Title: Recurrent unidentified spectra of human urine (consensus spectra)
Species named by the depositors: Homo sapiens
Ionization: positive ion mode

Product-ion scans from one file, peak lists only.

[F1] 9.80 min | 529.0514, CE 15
{391.019, 999}, {330.998, 503}, {353.018, 416}, {349.009, 219}, {275.008, 152}, {292.997, 144},
{371.029, 139}, {311.008, 56}, {409.030, 41}, {373.008, 40}

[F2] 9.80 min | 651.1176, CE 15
{337.054, 999}, {316.122, 49}, {199.022, 48}, {274.093, 40}, {429.090, 33}, {523.051, 33},
{265.908, 30}, {484.763, 30}, {178.178, 28}, {541.855, 28}

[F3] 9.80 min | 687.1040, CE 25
{236.165, 999}, {238.999, 683}, {431.116, 493}, {373.040, 388}, {292.085, 283}, {511.072, 201},
{355.029, 196}, {372.041, 193}, {257.010, 165}, {391.051, 156}

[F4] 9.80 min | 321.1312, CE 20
{321.130, 999}, {236.021, 95}, {254.032, 93}, {277.095, 63}, {128.107, 47}, {274.854, 36},
{256.908, 35}, {233.070, 34}, {91.033, 26}, {62.905, 24}

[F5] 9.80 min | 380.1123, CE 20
{380.114, 999}, {337.094, 765}, {307.084, 537}, {292.060, 483}, {204.063, 361}, {248.034, 234},
{338.102, 201}, {197.093, 101}, {336.086, 93}, {222.019, 68}

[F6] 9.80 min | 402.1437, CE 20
{209.081, 999}, {191.071, 84}, {226.113, 64}, {225.110, 43}, {227.030, 42}, {116.071, 25},
{86.097, 24}, {343.779, 23}, {208.897, 21}, {347.992, 21}

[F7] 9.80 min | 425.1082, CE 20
{249.074, 999}, {425.107, 365}, {249.111, 303}, {379.072, 147}, {249.147, 110}, {397.081, 79},
{213.124, 67}, {319.051, 52}, {249.124, 51}, {199.023, 37}

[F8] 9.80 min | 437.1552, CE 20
{261.123, 999}, {261.075, 117}, {178.226, 39}, {226.972, 23}, {355.034, 23}, {232.986, 22}

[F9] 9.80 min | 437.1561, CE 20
{261.124, 999}, {261.075, 323}, {261.159, 54}, {243.065, 42}, {355.032, 32}, {323.048, 32},
{141.071, 32}, {399.741, 32}, {90.902, 31}, {50.076, 30}

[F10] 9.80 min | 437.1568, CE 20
{261.123, 999}, {261.075, 140}, {237.021, 47}, {277.954, 37}, {238.025, 37}, {259.944, 34},
{261.042, 31}, {106.143, 27}, {224.055, 27}, {107.125, 27}

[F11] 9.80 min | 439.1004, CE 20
{439.102, 999}, {379.070, 305}, {323.022, 241}, {240.019, 193}, {379.014, 148}, {281.011, 124},
{397.081, 121}, {319.050, 115}, {221.049, 76}, {263.059, 75}

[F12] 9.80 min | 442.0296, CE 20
{326.020, 999}, {284.010, 448}, {354.015, 442}, {302.020, 244}, {338.021, 233}, {283.012, 158},
{366.016, 157}, {442.031, 133}, {266.001, 109}, {362.019, 88}
